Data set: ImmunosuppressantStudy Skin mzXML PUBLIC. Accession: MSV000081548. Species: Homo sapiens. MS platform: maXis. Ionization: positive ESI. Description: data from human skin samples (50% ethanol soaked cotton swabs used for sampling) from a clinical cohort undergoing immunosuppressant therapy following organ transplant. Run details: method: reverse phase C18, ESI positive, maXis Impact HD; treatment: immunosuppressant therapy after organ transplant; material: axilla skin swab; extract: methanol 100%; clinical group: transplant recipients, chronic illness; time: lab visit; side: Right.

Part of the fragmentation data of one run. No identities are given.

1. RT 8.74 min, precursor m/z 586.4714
104.9982	2
125.0979	2
135.0849	2
152.0063	2
162.1034	2
190.9263	2
195.9642	2
203.0966	2
209.0771	3
261.1447	2
299.1302	3
428.1940	2
431.3853	2
529.4023	2
558.0287	3
583.8857	2
584.8512	2
586.4724	100

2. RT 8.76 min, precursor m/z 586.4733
585.3243	1
585.4692	100
586.4722	41

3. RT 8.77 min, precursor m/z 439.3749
109.0717	6
184.8915	11
209.0816	4
213.9874	5
233.0880	7
235.9669	6
253.9334	4
263.1276	6
277.1676	6
295.1790	6
383.3201	5
437.2426	10
439.3769	100

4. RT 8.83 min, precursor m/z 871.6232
87.0456	40
117.0930	100
170.0319	23
175.1327	91
186.1322	43
197.0857	24
233.1740	37
255.1553	27
258.1639	26
291.2137	29
292.2170	28
313.1648	26
332.2119	23
352.2135	25
408.3089	30
408.8563	24
579.4362	26
661.4440	24

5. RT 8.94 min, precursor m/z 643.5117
643.3741	1
643.5118	100

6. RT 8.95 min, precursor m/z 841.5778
87.0468	93
101.0748	27
117.0884	40
145.0906	28
163.1063	25
167.0509	25
175.1284	33
177.1206	28
203.1297	100
233.1753	35
259.0157	26
261.1695	55
279.1113	25
319.2198	40
341.1903	26
475.2849	30
707.4453	26
841.5720	28

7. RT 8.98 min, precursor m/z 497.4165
168.0847	7
181.0728	7
184.8895	8
193.1220	7
209.0760	6
228.0145	7
242.2861	7
307.1476	9
311.1066	9
312.1127	6
353.9835	8
368.1809	9
494.5693	12
495.5673	12
495.8076	7
497.4138	100

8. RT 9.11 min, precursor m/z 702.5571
184.8890	1
197.0782	1
341.1571	1
381.1866	1
700.3538	1
702.5560	100

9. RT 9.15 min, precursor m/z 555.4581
105.0044	7
162.9832	6
175.0331	7
181.1371	8
221.0351	8
223.0717	5
253.1458	7
254.1131	7
255.1236	7
290.9758	7
311.1066	7
323.0850	7
393.2200	7
455.2755	8
525.2897	5
553.4079	6
553.6382	5
555.4587	100

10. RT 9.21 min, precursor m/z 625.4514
117.0964	8
313.1973	6
323.1424	6
332.9431	7
351.9593	7
353.9565	8
354.9584	6
393.9728	9
430.2823	6
457.9754	5
475.9957	5
477.9904	6
540.0085	11
540.9988	7
558.0125	14
559.0109	6
622.0298	100
623.0318	38

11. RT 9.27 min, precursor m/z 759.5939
87.0456	2
117.0921	4
175.1358	3
235.1103	2
239.1254	1
291.2130	2
331.2144	1
387.2288	1
403.2460	2
459.4363	2
629.3046	1
662.4620	2
671.5602	1
684.4666	2
756.4799	1
756.5925	2
756.9851	2
759.5950	100

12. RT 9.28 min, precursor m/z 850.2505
84.0909	13
149.0428	14
223.0639	15
225.0420	14
239.0928	12
281.0490	12
285.0070	22
297.0823	12
299.0610	26
301.0594	27
355.0679	100
356.0699	16
359.0319	22
360.0295	18
371.1006	16
373.0782	26
429.0846	15
848.5997	12

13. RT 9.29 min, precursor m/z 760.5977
117.0894	2
157.1247	1
175.1274	1
233.1737	1
239.1473	2
313.1361	1
321.0872	1
329.1870	1
457.2535	1
561.3744	1
582.6967	1
757.5988	1
758.5067	2
760.5992	100

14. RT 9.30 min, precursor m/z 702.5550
80.9489	13
106.9684	12
120.9873	11
133.0864	11
137.0089	14
158.9664	13
198.0430	11
215.9952	15
223.0666	11
299.0666	11
377.2308	13
421.1319	13
640.9178	11
672.3975	11
699.4698	18
700.5021	13
700.6096	15
702.5525	100

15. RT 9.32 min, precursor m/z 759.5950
759.5956	100

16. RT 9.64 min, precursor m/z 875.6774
87.0475	8
151.0187	4
195.0892	4
216.9177	4
221.0797	4
249.9654	4
253.1048	4
255.1619	4
255.2665	5
348.9325	4
571.0605	4
591.0823	6
600.2188	3
654.1401	3
814.7241	4
873.1028	4
873.5734	5
875.6792	100

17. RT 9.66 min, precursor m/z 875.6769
87.0456	2
115.0576	2
115.0769	2
118.0938	2
127.1420	2
137.1370	2
157.1227	3
221.1208	2
239.0913	1
253.2184	2
255.2650	2
261.1748	2
349.2482	2
417.1863	2
512.3876	1
872.5944	3
873.1064	2
875.6764	100

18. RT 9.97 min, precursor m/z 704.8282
85.8809	5
90.9796	17
158.9673	28
188.1017	6
198.1327	6
205.7791	6
226.9097	8
226.9524	100
227.9532	10
230.9861	6
294.9373	12
298.8646	8
343.1903	6
362.9288	6
413.9336	7
430.9120	11
467.3198	7
488.3397	6
